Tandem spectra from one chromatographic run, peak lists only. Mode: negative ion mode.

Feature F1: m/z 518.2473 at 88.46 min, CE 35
m/z, INTENSITY [%]
299.202, 11.32
358.166, 15.22
475.307, 52.64
482.330, 56.54
484.404, 16.83
499.364, 17.58
500.399, 44.36
501.396, 100.00
503.416, 26.27
509.183, 18.20

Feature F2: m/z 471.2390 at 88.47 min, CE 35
m/z, INTENSITY [%]
217.014, 26.64
225.083, 28.05
237.265, 26.83
305.137, 100.00
409.346, 25.83
425.112, 52.39
426.319, 33.64
427.376, 98.10
435.074, 25.81
453.364, 58.15

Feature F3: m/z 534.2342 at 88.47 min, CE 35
m/z, INTENSITY [%]
244.001, 19.98
244.897, 21.28
412.399, 25.02
472.388, 29.71
496.302, 49.95
497.258, 41.21
498.369, 100.00
513.149, 24.08
515.399, 66.21
516.400, 88.43

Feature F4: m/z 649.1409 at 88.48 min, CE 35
m/z, INTENSITY [%]
325.161, 7.50
407.050, 8.33
454.996, 9.30
545.195, 7.82
565.034, 7.58
596.870, 8.61
602.870, 10.36
605.357, 100.00
631.238, 41.16
632.204, 8.07

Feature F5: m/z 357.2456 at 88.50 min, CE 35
m/z, INTENSITY [%]
215.151, 5.23
243.180, 5.09
271.254, 7.68
285.158, 7.18
299.247, 8.80
311.128, 5.44
313.276, 7.10
323.299, 6.21
339.255, 100.00
341.361, 16.22

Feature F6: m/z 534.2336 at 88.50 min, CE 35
m/z, INTENSITY [%]
245.734, 27.42
268.918, 35.62
286.927, 28.98
299.233, 23.57
337.282, 19.93
474.161, 21.08
488.161, 49.54
496.325, 68.46
497.999, 77.00
516.141, 100.00

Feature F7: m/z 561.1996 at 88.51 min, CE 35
m/z, INTENSITY [%]
434.427, 24.55
450.013, 23.51
491.268, 28.05
500.714, 36.18
503.245, 24.74
515.251, 100.00
517.232, 47.53
540.953, 44.48
543.479, 41.24
544.522, 22.51

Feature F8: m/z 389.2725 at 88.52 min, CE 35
m/z, INTENSITY [%]
371.314, 100.00
372.330, 12.33
373.369, 9.54

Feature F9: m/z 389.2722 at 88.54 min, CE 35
m/z, INTENSITY [%]
343.172, 4.99
371.314, 100.00
372.306, 12.79
373.379, 12.04

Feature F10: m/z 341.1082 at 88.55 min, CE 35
m/z, INTENSITY [%]
112.959, 17.63
160.996, 13.66
179.044, 51.71
198.767, 18.51
207.216, 10.44
296.082, 8.46
297.230, 29.66
322.310, 15.88
323.310, 100.00
325.402, 19.57

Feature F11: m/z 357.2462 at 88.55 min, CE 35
m/z, INTENSITY [%]
229.189, 6.90
243.229, 5.57
257.190, 7.14
271.285, 8.26
285.241, 10.41
299.150, 4.52
313.246, 5.65
323.368, 7.75
339.257, 100.00
341.354, 11.89

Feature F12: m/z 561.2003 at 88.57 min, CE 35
m/z, INTENSITY [%]
481.416, 40.14
483.666, 60.45
501.470, 89.16
507.152, 40.70
515.343, 65.43
517.029, 49.27
524.383, 38.11
543.304, 100.00
543.950, 62.21
545.203, 37.48

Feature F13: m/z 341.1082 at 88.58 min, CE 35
m/z, INTENSITY [%]
112.841, 10.50
143.075, 21.78
178.967, 48.39
257.135, 6.95
294.991, 8.73
297.167, 40.77
322.255, 28.49
323.209, 100.00
324.240, 8.87
325.378, 32.89

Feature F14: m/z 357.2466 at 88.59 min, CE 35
m/z, INTENSITY [%]
243.262, 4.71
271.260, 5.89
285.280, 6.99
299.291, 7.56
313.349, 5.26
323.329, 11.89
339.343, 100.00
341.304, 12.08

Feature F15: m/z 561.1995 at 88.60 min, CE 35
m/z, INTENSITY [%]
234.246, 100.00
281.263, 29.93
359.098, 67.97
396.412, 34.30
435.257, 58.74
463.353, 43.99
493.567, 33.74
515.220, 88.09
516.562, 52.49
542.283, 68.75

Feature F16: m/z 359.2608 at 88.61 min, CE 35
m/z, INTENSITY [%]
216.042, 8.64
282.317, 8.40
297.178, 9.17
297.923, 7.59
299.021, 7.83
315.035, 24.32
315.841, 11.41
339.412, 10.16
340.782, 100.00
343.398, 81.79

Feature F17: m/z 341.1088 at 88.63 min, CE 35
m/z, INTENSITY [%]
118.857, 9.17
143.026, 14.95
179.022, 54.25
199.074, 17.48
207.088, 9.39
297.036, 31.86
322.252, 13.90
323.379, 100.00
324.321, 9.17
325.379, 36.94

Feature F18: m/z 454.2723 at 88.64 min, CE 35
m/z, INTENSITY [%]
408.354, 100.00
435.771, 5.81

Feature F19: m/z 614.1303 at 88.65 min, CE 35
m/z, INTENSITY [%]
346.293, 72.71
361.308, 37.45
467.216, 52.83
495.386, 42.16
530.057, 41.94
534.039, 37.96
555.027, 36.77
568.422, 93.07
569.405, 44.04
595.718, 100.00

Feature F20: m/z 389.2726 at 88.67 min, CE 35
m/z, INTENSITY [%]
292.243, 4.49
327.319, 15.55
345.223, 100.00
373.355, 47.05

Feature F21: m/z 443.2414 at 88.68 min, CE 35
m/z, INTENSITY [%]
277.213, 32.50
335.257, 19.25
353.182, 41.70
381.384, 27.20
387.279, 87.55
397.169, 59.42
399.321, 36.43
411.166, 43.26
425.401, 100.00
426.163, 22.58

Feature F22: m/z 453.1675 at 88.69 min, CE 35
m/z, INTENSITY [%]
175.000, 5.02
407.426, 100.00

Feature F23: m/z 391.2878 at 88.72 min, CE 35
m/z, INTENSITY [%]
337.153, 8.80
345.299, 100.00
347.354, 4.64
373.348, 40.84
375.458, 7.89

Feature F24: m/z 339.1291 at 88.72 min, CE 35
m/z, INTENSITY [%]
158.976, 4.42
161.039, 9.44
183.098, 5.33
207.059, 100.00
295.281, 16.67
321.263, 85.25
323.322, 25.02

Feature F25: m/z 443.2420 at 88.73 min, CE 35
m/z, INTENSITY [%]
192.929, 24.69
277.250, 31.88
327.090, 20.85
335.135, 21.56
339.005, 28.39
387.366, 79.39
397.359, 100.00
399.061, 46.36
399.751, 19.49
424.942, 74.56

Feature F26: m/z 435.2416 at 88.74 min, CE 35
m/z, INTENSITY [%]
224.858, 14.83
320.943, 10.07
388.441, 26.73
389.147, 23.65
391.209, 100.00
397.429, 23.24
399.119, 24.44
403.468, 12.79
407.218, 20.30
417.376, 56.74

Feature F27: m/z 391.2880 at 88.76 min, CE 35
m/z, INTENSITY [%]
345.210, 100.00
347.300, 9.89
373.360, 46.36

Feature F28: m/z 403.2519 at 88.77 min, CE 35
m/z, INTENSITY [%]
153.101, 11.27
275.157, 11.10
339.303, 55.96
357.207, 71.78
359.265, 25.95
366.877, 14.76
372.402, 7.53
375.415, 9.00
385.371, 100.00
387.357, 39.77

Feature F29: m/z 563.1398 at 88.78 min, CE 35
m/z, INTENSITY [%]
269.100, 100.00
347.425, 14.53
365.337, 8.70
431.251, 22.38
517.278, 4.06
545.608, 5.12

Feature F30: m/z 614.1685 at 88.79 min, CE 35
m/z, INTENSITY [%]
239.145, 34.03
326.086, 50.49
331.075, 39.09
352.291, 34.57
359.034, 32.54
425.485, 38.92
530.053, 39.26
568.294, 52.49
577.969, 100.00
596.011, 82.76

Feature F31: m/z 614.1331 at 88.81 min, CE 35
m/z, INTENSITY [%]
347.283, 30.76
503.457, 31.93
554.534, 34.45
567.676, 45.63
568.378, 30.13
569.503, 28.20
572.094, 31.98
585.634, 100.00
595.218, 98.10
595.820, 40.53

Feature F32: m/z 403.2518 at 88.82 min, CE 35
m/z, INTENSITY [%]
153.032, 16.13
275.211, 11.15
295.225, 13.77
331.194, 16.99
339.239, 58.06
357.120, 53.52
358.930, 48.00
385.210, 100.00
387.475, 64.84
388.367, 11.44

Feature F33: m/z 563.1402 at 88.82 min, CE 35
m/z, INTENSITY [%]
269.064, 100.00
365.332, 9.52
431.287, 16.48
443.134, 7.90

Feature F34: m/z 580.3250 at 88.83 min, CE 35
m/z, INTENSITY [%]
347.423, 8.27
534.348, 4.82
548.469, 5.92
562.422, 100.00
563.401, 4.25

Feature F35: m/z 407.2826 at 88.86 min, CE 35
m/z, INTENSITY [%]
343.347, 7.04
389.358, 100.00

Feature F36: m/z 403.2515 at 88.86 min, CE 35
m/z, INTENSITY [%]
204.069, 9.87
313.280, 11.16
323.255, 15.76
339.388, 54.44
356.999, 100.00
359.202, 33.54
367.344, 9.17
369.418, 21.07
385.341, 84.03
387.302, 49.46

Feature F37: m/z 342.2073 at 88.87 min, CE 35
m/z, INTENSITY [%]
298.240, 100.00
324.246, 15.86

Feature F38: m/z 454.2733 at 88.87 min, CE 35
m/z, INTENSITY [%]
407.352, 7.54
408.360, 100.00
436.015, 4.32

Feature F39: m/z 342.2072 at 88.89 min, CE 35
m/z, INTENSITY [%]
298.287, 100.00
324.270, 19.93

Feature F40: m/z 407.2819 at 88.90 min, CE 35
m/z, INTENSITY [%]
389.308, 100.00

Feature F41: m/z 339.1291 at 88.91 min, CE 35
m/z, INTENSITY [%]
113.004, 4.21
124.973, 4.70
161.054, 8.63
182.921, 18.46
184.069, 4.06
207.135, 100.00
258.931, 4.65
295.216, 28.10
321.270, 79.49
323.370, 20.80

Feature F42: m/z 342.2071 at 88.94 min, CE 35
m/z, INTENSITY [%]
298.275, 100.00
324.268, 19.19

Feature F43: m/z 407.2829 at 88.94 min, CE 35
m/z, INTENSITY [%]
343.322, 6.21
389.397, 100.00

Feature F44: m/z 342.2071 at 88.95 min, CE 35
m/z, INTENSITY [%]
298.259, 100.00
299.265, 52.93
324.349, 16.82
325.263, 16.54

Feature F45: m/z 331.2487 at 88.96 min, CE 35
m/z, INTENSITY [%]
251.126, 19.76
253.269, 4.00
269.318, 6.25
275.199, 7.57
285.145, 44.17
287.214, 8.38
299.314, 21.81
311.051, 5.75
313.305, 100.00

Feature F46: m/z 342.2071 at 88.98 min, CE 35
m/z, INTENSITY [%]
298.278, 100.00
299.300, 74.32
324.269, 17.98
325.249, 27.03

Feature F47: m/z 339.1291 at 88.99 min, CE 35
m/z, INTENSITY [%]
183.056, 6.84
207.152, 100.00
232.954, 5.98
275.064, 6.01
295.125, 13.90
321.264, 72.17
323.237, 28.44

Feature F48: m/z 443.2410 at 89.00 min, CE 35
m/z, INTENSITY [%]
195.197, 10.82
253.231, 14.25
277.296, 17.24
279.288, 29.47
359.369, 17.52
383.753, 10.39
387.259, 13.05
389.441, 14.94
397.232, 18.81
425.192, 100.00

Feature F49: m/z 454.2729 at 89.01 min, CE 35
m/z, INTENSITY [%]
407.688, 11.65
408.375, 100.00
436.081, 10.80

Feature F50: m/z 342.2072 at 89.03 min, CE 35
m/z, INTENSITY [%]
298.304, 100.00
299.336, 67.33
324.297, 19.47
325.292, 15.38

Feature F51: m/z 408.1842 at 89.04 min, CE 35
m/z, INTENSITY [%]
330.273, 93.80
364.341, 4.40
389.365, 100.00
390.450, 84.86

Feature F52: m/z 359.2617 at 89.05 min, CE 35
m/z, INTENSITY [%]
341.377, 100.00

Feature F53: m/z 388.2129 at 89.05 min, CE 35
m/z, INTENSITY [%]
317.380, 4.38
342.306, 7.81
344.270, 4.96
369.444, 4.87
371.352, 100.00
373.431, 11.16

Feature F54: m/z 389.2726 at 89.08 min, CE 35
m/z, INTENSITY [%]
343.274, 5.14
371.340, 100.00
373.413, 8.54

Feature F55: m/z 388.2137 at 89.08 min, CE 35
m/z, INTENSITY [%]
317.305, 4.65
342.200, 15.77
371.359, 100.00
372.377, 16.30
373.351, 12.66

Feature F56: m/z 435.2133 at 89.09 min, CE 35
m/z, INTENSITY [%]
171.087, 25.24
181.062, 14.67
209.089, 26.73
225.006, 73.44
306.933, 22.41
388.862, 58.50
391.384, 17.79
397.371, 19.58
416.751, 42.99
417.475, 100.00

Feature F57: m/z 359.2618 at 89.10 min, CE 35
m/z, INTENSITY [%]
341.302, 100.00

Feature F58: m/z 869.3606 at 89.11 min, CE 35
m/z, INTENSITY [%]
599.421, 33.67
623.514, 21.47
672.686, 26.49
695.361, 21.47
710.406, 43.63
777.467, 35.21
825.428, 22.44
832.721, 26.98
850.920, 100.00
851.848, 26.32

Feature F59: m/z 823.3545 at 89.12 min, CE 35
m/z, INTENSITY [%]
269.116, 100.00
397.237, 6.84
443.132, 17.70
545.170, 29.79
563.353, 56.25
567.344, 29.86
585.198, 15.36
691.313, 71.48
777.277, 9.77
805.679, 20.51

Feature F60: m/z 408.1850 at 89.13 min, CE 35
m/z, INTENSITY [%]
330.245, 60.84
364.275, 4.06
389.379, 100.00
390.364, 65.58

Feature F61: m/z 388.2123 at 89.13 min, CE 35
m/z, INTENSITY [%]
316.295, 4.29
342.308, 11.16
344.377, 9.09
371.247, 100.00
372.410, 13.87
373.367, 16.85

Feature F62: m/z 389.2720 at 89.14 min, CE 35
m/z, INTENSITY [%]
343.279, 6.88
371.309, 100.00
372.374, 17.91
373.285, 8.47

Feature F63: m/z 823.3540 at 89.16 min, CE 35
m/z, INTENSITY [%]
269.130, 100.00
415.241, 5.82
545.190, 15.92
563.150, 36.52
567.332, 11.71
585.371, 23.46
673.329, 6.04
691.525, 39.43
804.655, 5.25
805.505, 5.98

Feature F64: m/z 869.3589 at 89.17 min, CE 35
m/z, INTENSITY [%]
389.329, 44.51
499.469, 31.42
692.380, 31.47
773.250, 30.22
807.845, 34.42
832.591, 59.77
842.048, 32.79
850.829, 75.54
851.656, 83.98
860.630, 100.00

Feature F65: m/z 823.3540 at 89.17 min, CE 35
m/z, INTENSITY [%]
269.147, 100.00
270.154, 18.21
397.221, 14.81
563.203, 21.26
564.298, 16.42
567.263, 24.51
585.469, 25.29
691.414, 40.16
692.445, 31.13
805.538, 20.64

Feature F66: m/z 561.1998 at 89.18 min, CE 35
m/z, INTENSITY [%]
258.949, 12.66
401.408, 17.21
455.068, 14.11
493.452, 12.26
501.408, 34.86
507.903, 13.57
515.123, 69.04
517.335, 100.00
518.169, 10.89
524.981, 11.99

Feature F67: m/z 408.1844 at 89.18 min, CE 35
m/z, INTENSITY [%]
330.286, 50.34
389.386, 100.00
390.439, 58.20

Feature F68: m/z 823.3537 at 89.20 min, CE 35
m/z, INTENSITY [%]
269.049, 100.00
397.144, 9.36
443.298, 8.77
545.270, 9.09
563.367, 49.56
567.412, 9.86
585.417, 26.95
691.404, 34.50
804.545, 7.24
805.634, 6.93

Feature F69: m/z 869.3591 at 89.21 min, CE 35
m/z, INTENSITY [%]
351.137, 37.01
447.219, 38.87
548.288, 45.80
595.478, 42.46
597.984, 100.00
731.371, 41.02
739.430, 49.95
740.335, 74.12
822.550, 95.41
851.636, 47.39

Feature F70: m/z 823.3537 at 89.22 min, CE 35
m/z, INTENSITY [%]
269.150, 100.00
270.066, 38.77
545.487, 18.07
563.383, 40.26
567.296, 32.91
568.309, 13.64
585.291, 36.55
691.421, 45.97
692.435, 31.69
805.630, 17.87

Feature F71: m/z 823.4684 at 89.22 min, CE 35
m/z, INTENSITY [%]
269.050, 100.00
311.183, 7.72
397.366, 12.41
443.261, 6.78
545.297, 16.66
563.311, 39.50
567.381, 11.88
585.425, 18.62
691.427, 50.44
804.637, 10.85

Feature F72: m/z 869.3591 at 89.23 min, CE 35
m/z, INTENSITY [%]
293.154, 78.52
399.145, 50.98
571.210, 59.23
581.128, 41.75
672.891, 100.00
760.204, 65.28
806.116, 43.63
825.723, 78.37
839.112, 73.63
851.590, 64.99

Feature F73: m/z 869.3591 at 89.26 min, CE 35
m/z, INTENSITY [%]
570.620, 46.68
591.170, 53.81
599.516, 29.05
630.172, 37.26
723.800, 30.13
727.828, 38.72
823.538, 62.11
826.339, 100.00
838.397, 40.14
852.558, 99.95

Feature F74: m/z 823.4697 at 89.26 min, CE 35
m/z, INTENSITY [%]
269.054, 100.00
270.193, 5.97
397.263, 9.49
443.166, 8.35
545.285, 11.55
563.314, 29.83
567.438, 4.44
585.372, 14.01
691.425, 40.26
692.452, 6.02

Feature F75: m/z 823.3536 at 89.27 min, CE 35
m/z, INTENSITY [%]
269.102, 100.00
270.088, 16.86
397.211, 13.20
545.279, 16.37
563.259, 31.37
564.335, 12.40
567.294, 29.86
585.359, 27.20
691.361, 32.40
692.512, 17.61

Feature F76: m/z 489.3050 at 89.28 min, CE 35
m/z, INTENSITY [%]
237.205, 4.49
279.339, 28.08
381.107, 5.89
405.120, 5.56
425.257, 5.10
443.126, 100.00
445.239, 21.79
453.415, 4.95
454.239, 26.71
471.260, 13.94

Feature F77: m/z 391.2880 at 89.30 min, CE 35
m/z, INTENSITY [%]
319.230, 15.21
327.290, 24.71
328.058, 5.77
337.207, 7.05
345.314, 100.00
372.682, 4.72
373.373, 47.34
374.269, 9.09
375.358, 9.26

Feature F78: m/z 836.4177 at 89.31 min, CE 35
m/z, INTENSITY [%]
317.315, 18.14
493.771, 16.33
553.572, 16.10
605.033, 18.60
616.302, 23.07
754.892, 19.48
790.020, 33.79
790.676, 100.00
792.410, 16.93
808.487, 24.30

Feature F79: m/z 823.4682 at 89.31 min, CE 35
m/z, INTENSITY [%]
269.118, 100.00
397.227, 9.33
443.232, 14.83
545.316, 17.57
563.339, 42.33
567.244, 14.59
585.411, 24.10
673.413, 8.73
691.451, 58.50
805.397, 18.80

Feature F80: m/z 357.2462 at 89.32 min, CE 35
m/z, INTENSITY [%]
187.124, 4.12
257.130, 6.71
285.317, 11.77
299.323, 6.23
311.192, 4.14
313.262, 7.93
315.357, 4.12
323.357, 9.83
339.265, 100.00
341.338, 13.90

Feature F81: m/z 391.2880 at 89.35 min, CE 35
m/z, INTENSITY [%]
317.028, 4.50
319.280, 6.74
327.398, 30.81
337.173, 12.47
345.194, 100.00
347.196, 7.53
354.949, 5.24
373.281, 57.32
374.431, 8.79
375.361, 5.76

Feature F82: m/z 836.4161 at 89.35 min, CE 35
m/z, INTENSITY [%]
470.417, 16.06
668.427, 19.27
695.726, 16.41
712.436, 15.34
773.416, 23.27
775.258, 35.60
789.243, 25.93
790.456, 100.00
792.134, 22.11
807.820, 12.65

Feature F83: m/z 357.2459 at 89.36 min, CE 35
m/z, INTENSITY [%]
257.264, 5.16
299.185, 5.33
311.141, 4.21
313.322, 5.29
315.372, 4.15
323.391, 10.06
339.241, 100.00
341.370, 12.39

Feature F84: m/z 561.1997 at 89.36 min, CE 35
m/z, INTENSITY [%]
381.082, 19.23
408.288, 25.66
415.243, 21.18
476.489, 14.84
481.556, 16.67
496.318, 33.06
522.564, 14.07
524.749, 17.41
542.695, 100.00
543.602, 16.30

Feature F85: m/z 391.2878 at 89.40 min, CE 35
m/z, INTENSITY [%]
327.329, 24.60
345.271, 100.00
375.361, 5.14

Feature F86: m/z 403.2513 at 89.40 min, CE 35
m/z, INTENSITY [%]
193.148, 10.00
307.314, 19.85
339.188, 100.00
340.044, 11.36
345.028, 12.95
357.119, 91.31
359.270, 48.29
375.348, 13.84
377.677, 12.98
385.206, 97.41

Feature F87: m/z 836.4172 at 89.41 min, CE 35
m/z, INTENSITY [%]
361.116, 46.07
519.750, 67.29
660.372, 37.60
750.197, 77.44
765.557, 39.18
770.414, 56.59
774.473, 73.14
776.571, 39.67
790.631, 100.00
818.602, 99.66

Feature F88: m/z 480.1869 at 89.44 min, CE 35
m/z, INTENSITY [%]
175.096, 33.81
255.266, 100.00
313.142, 28.96
417.363, 41.97
433.327, 98.97
435.077, 35.60
436.221, 64.50
461.376, 68.26
462.175, 77.59
463.270, 37.48

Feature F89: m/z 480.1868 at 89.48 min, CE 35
m/z, INTENSITY [%]
281.140, 22.06
299.265, 19.62
340.697, 28.08
399.108, 38.94
417.183, 100.00
434.430, 54.59
437.164, 22.35
452.176, 26.27
462.274, 38.79
463.458, 28.32

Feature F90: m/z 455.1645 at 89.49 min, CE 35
m/z, INTENSITY [%]
174.971, 100.00
299.246, 23.32
301.326, 10.56
325.197, 10.75
355.225, 34.86
357.267, 15.05
399.232, 28.42
408.379, 80.52
409.334, 75.63
417.140, 61.82

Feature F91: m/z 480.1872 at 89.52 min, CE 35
m/z, INTENSITY [%]
175.022, 50.83
255.322, 100.00
281.253, 19.01
356.986, 27.51
398.968, 19.01
417.236, 73.24
436.453, 33.15
461.488, 27.22
462.462, 18.59
463.360, 23.66

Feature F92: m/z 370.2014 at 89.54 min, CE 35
m/z, INTENSITY [%]
180.097, 100.00
231.265, 4.81
270.295, 4.96
298.341, 9.61
324.233, 13.65
326.233, 33.96
340.303, 6.67
352.278, 41.85
355.170, 6.95

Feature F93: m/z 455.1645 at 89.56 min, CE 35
m/z, INTENSITY [%]
175.017, 100.00
299.304, 19.51
339.156, 12.16
355.275, 18.77
357.296, 16.78
399.085, 41.60
408.334, 60.16
409.347, 38.35
417.124, 44.95
419.298, 13.27

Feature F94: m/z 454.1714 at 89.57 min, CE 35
m/z, INTENSITY [%]
175.004, 46.44
176.073, 9.34
299.262, 9.66
356.346, 13.72
398.974, 12.95
400.073, 27.49
407.372, 100.00
408.376, 58.25
417.119, 23.28
418.120, 31.98

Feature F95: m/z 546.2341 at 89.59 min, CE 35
m/z, INTENSITY [%]
175.110, 54.93
269.284, 14.83
301.196, 19.98
325.380, 16.99
373.229, 19.68
399.104, 60.16
417.200, 100.00
500.341, 28.32
502.197, 15.47
510.144, 16.56

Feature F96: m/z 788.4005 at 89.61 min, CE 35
m/z, INTENSITY [%]
299.054, 40.75
399.230, 100.00
417.150, 56.49
456.188, 73.97
457.270, 90.43
458.148, 34.96
648.447, 33.67
700.775, 43.53
741.895, 38.50
742.567, 71.44

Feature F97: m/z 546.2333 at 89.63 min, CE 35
m/z, INTENSITY [%]
175.016, 42.48
325.292, 33.20
339.224, 19.90
417.192, 100.00
466.357, 29.91
469.230, 17.65
499.496, 24.05
502.049, 38.77
528.176, 26.00
529.267, 23.22

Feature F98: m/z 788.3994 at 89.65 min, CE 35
m/z, INTENSITY [%]
297.126, 24.49
299.148, 19.26
313.258, 16.61
339.168, 25.37
357.355, 16.93
399.159, 39.23
417.157, 88.48
457.291, 100.00
458.335, 85.50
770.129, 28.59

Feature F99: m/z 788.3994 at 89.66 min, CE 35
m/z, INTENSITY [%]
299.110, 50.05
339.311, 36.60
371.301, 52.49
417.202, 100.00
457.264, 52.20
458.204, 68.26
743.585, 37.52
745.653, 36.06
752.958, 44.80
770.493, 79.69

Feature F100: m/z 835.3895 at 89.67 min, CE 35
m/z, INTENSITY [%]
416.812, 36.87
443.016, 30.64
498.362, 28.81
550.173, 28.20
567.435, 36.38
659.163, 46.19
788.522, 100.00
791.892, 28.54
816.147, 33.96
817.424, 67.87

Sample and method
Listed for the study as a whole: Petroselinum crispum, blank sample
Acquired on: LTQ-FT (Thermo Fisher Scientific)
Sample: organism: Petroselinum crispum; treatment: cultivation shelf grown; tissue: root
Title: LC-MS analysis of parsley
